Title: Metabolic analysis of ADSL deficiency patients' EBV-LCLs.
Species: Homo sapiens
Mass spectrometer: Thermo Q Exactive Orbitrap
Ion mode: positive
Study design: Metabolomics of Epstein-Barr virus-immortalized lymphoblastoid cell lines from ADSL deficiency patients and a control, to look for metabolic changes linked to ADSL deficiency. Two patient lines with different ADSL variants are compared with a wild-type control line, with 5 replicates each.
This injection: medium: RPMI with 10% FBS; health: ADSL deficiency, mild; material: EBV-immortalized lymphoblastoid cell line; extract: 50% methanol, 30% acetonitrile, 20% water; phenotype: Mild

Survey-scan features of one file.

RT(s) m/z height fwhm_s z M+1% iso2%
75 576.377 2.0e5 5 - - -
75 620.404 1.9e5 5 - - -
76 795.572 8.6e5 16 - - -
76 663.453 6.2e5 7 - - -
76 488.325 5.8e5 6 - - -
76 460.294 5.2e5 7 - - -
76 780.587 5.1e5 12 1 37 -
76 740.522 5.1e5 19 - - -
76 858.599 3.7e5 5 - - -
76 444.299 3.2e5 9 - - -
76 864.645 3.0e5 17 - - -
76 729.561 2.4e5 4 - - -
76 803.633 2.3e5 21 - - -
76 729.523 2.1e5 5 - - -
76 684.202 1.4e5 11 - - -
78 798.634 9.3e5 17 1 59 -
78 778.572 9.2e5 12 1 46 -
78 611.185 7.6e5 9 1 58 -
78 842.661 7.4e5 10 1 62 -
78 774.543 7.1e5 10 - - -
78 536.165 7.1e5 9 1 30 41
78 742.536 6.7e5 14 1 55 -
78 860.614 6.4e5 15 1 67 -
78 81.618 5.8e5 10 - - -
78 742.572 4.1e5 11 - - -
78 190.050 3.6e5 12 - - -
78 674.463 3.2e5 7 - - -
78 691.510 3.2e5 9 - - -
78 81.617 3.2e5 6 - - -
78 804.551 3.0e5 6 - - -
78 190.145 2.5e5 11 - - -
78 81.730 2.5e5 19 - - -
78 87.175 1.8e5 11 - - -
79 818.605 8.2e5 12 1 66 -
79 862.628 7.5e5 17 1 55 -
79 650.376 6.6e5 9 - - -
79 726.540 6.5e5 10 1 41 -
79 764.521 5.8e5 9 - - -
79 504.321 5.6e5 6 - - -
79 468.389 4.9e5 9 - - -
79 824.650 4.3e5 12 - - -
79 802.666 3.7e5 7 - - -
79 575.489 3.6e5 9 - - -
79 828.645 1.8e5 7 - - -
79 87.734 1.5e5 14 - - -
79 87.735 1.5e5 12 - - -
79 86.951 1.1e5 7 - - -
80 690.542 9.2e5 15 1 36 -
80 87.398 8.3e5 9 - - -
80 692.522 8.2e5 21 1 48 -
80 754.535 7.8e5 46 - - -
80 822.635 7.6e5 7 1 56 -
80 518.299 6.7e5 9 - - -
80 84.285 6.6e5 14 - - -
80 664.462 6.6e5 10 - - -
80 78.504 6.1e5 12 - - -
80 87.511 5.8e5 12 - - -
80 81.506 5.3e5 15 - - -
80 305.159 5.2e5 7 - - -
80 464.286 5.1e5 11 - - -
80 393.066 5.0e5 7 - - -
80 87.509 4.4e5 11 - - -
80 84.283 4.3e5 14 - - -
80 417.284 4.0e5 9 - - -
80 424.364 4.0e5 6 - - -
80 738.431 3.9e5 7 - - -
80 590.426 3.9e5 7 - - -
80 826.630 3.8e5 16 - - -
80 474.273 3.8e5 7 - - -
80 84.732 1.9e5 12 - - -
80 84.730 1.9e5 12 - - -
80 82.955 1.5e5 6 - - -
81 84.619 9.0e5 15 - - -
81 562.325 8.9e5 9 1 35 -
81 327.141 8.7e5 5 - - -
81 606.351 8.6e5 10 1 42 -
81 694.404 8.4e5 7 - - -
81 393.499 7.9e5 11 - - -
81 690.506 7.0e5 10 - - -
81 728.520 6.8e5 10 - - -
81 479.323 6.5e5 42 - - -
81 458.348 5.9e5 14 - - -
81 620.436 5.9e5 7 - - -
81 87.624 5.3e5 11 - - -
81 702.541 5.3e5 14 - - -
81 664.527 4.9e5 14 - - -
81 185.081 4.6e5 6 - - -
81 728.558 4.4e5 14 - - -
81 502.374 4.3e5 10 - - -
81 546.365 4.2e5 14 - - -
81 78.502 4.1e5 11 - - -
81 380.337 4.0e5 10 - - -
81 811.667 4.0e5 15 - - -
81 81.504 3.8e5 14 - - -
81 414.321 3.7e5 15 - - -
81 78.615 1.8e5 12 - - -
81 570.457 1.8e5 15 - - -
81 87.174 1.3e5 11 - - -
83 422.321 6.6e5 17 - - -
83 532.385 5.3e5 14 - - -
83 546.400 4.9e5 10 - - -
83 184.073 4.5e5 11 - - -
83 526.432 3.6e5 14 - - -
83 85.391 2.2e5 10 - - -
83 81.728 2.2e5 14 - - -
83 702.504 2.0e5 10 - - -
83 722.509 1.9e5 12 - - -
84 409.281 8.7e5 14 - - -
84 291.192 7.5e5 10 - - -
84 370.355 6.9e5 9 - - -
84 392.253 6.9e5 11 - - -
84 398.241 6.8e5 19 1 29 -
84 482.405 5.4e5 25 - - -
84 576.410 4.8e5 9 - - -
84 322.186 4.5e5 17 - - -
84 85.393 4.2e5 9 - - -
84 311.186 2.0e5 9 - - -
84 129.018 2.0e5 7 - - -
84 90.514 1.6e5 9 - - -
85 675.543 6.7e5 19 - - -
85 444.332 5.2e5 9 - - -
85 415.211 4.4e5 10 - - -
85 488.358 4.3e5 10 - - -
85 512.415 3.4e5 21 - - -
85 352.306 3.3e5 7 - - -
85 267.172 2.3e5 7 - - -
85 98.571 2.1e5 14 - - -
85 302.165 1.6e5 9 - - -
85 158.154 1.6e5 11 - - -
86 709.547 5.8e5 20 - - -
86 650.397 3.6e5 5 - - -
86 689.558 3.5e5 11 - - -
86 731.605 1.8e5 14 - - -
88 393.328 8.6e5 10 - - -
88 376.234 8.2e5 16 - - -
88 279.159 7.9e5 49 - - -
88 318.191 7.4e5 12 - - -
88 701.556 6.3e5 11 - - -
88 393.493 4.7e5 10 - - -
88 272.186 3.0e5 7 - - -
89 414.284 8.6e5 11 - - -
89 243.183 7.6e5 12 - - -
89 387.180 7.0e5 10 - - -
89 508.376 5.8e5 12 - - -
89 773.492 5.4e5 11 - - -
89 393.229 4.6e5 12 - - -
89 392.228 4.4e5 7 - - -
89 608.385 4.1e5 10 - - -
89 195.138 3.6e5 12 - - -
89 255.159 3.4e5 10 - - -
89 380.228 3.3e5 10 - - -
89 332.207 3.1e5 12 - - -
89 729.523 3.1e5 21 - - -
89 332.171 2.7e5 6 - - -
90 316.212 7.6e5 11 - - -
90 207.159 7.4e5 6 - - -
90 518.317 7.3e5 6 - - -
90 482.325 6.5e5 11 - - -
90 334.186 6.3e5 10 - - -
90 584.356 6.1e5 14 - - -
90 109.101 6.1e5 11 - - -
90 274.165 5.7e5 6 - - -
90 606.371 5.3e5 8 2 65 -
90 282.279 4.8e5 9 - - -
90 224.185 4.2e5 4 - - -
90 302.160 4.0e5 9 - - -
90 253.180 3.5e5 10 - - -
90 272.149 3.5e5 12 - - -
90 320.206 3.4e5 9 - - -
90 510.392 3.1e5 8 - - -
90 267.159 3.0e5 11 - - -
90 672.408 3.0e5 9 - - -
90 181.122 2.9e5 14 - - -
90 306.191 2.6e5 15 - - -
90 249.134 2.5e5 12 - - -
90 198.185 2.4e5 6 - - -
90 288.180 2.3e5 10 - - -
90 480.326 2.2e5 26 - - -
90 332.280 1.4e5 6 - - -
91 564.360 6.4e5 10 - - -
91 520.333 5.6e5 8 - - -
91 325.248 5.5e5 9 - - -
91 309.126 5.4e5 5 - - -
91 211.133 4.0e5 11 - - -
91 540.330 4.0e5 11 2 91 -
91 400.342 3.9e5 10 - - -
91 399.358 3.6e5 6 - - -
91 200.164 3.5e5 9 - - -
91 214.180 3.1e5 8 - - -
91 209.154 2.9e5 12 - - -
91 123.117 2.9e5 9 - - -
91 139.112 2.6e5 12 - - -
91 185.117 2.6e5 6 - - -
91 332.185 2.4e5 9 - - -
91 283.154 2.3e5 10 - - -
91 225.148 2.1e5 6 - - -
93 123.080 6.9e5 12 - - -
93 262.165 6.2e5 10 - - -
93 434.339 5.7e5 11 - - -
93 466.329 4.9e5 10 - - -
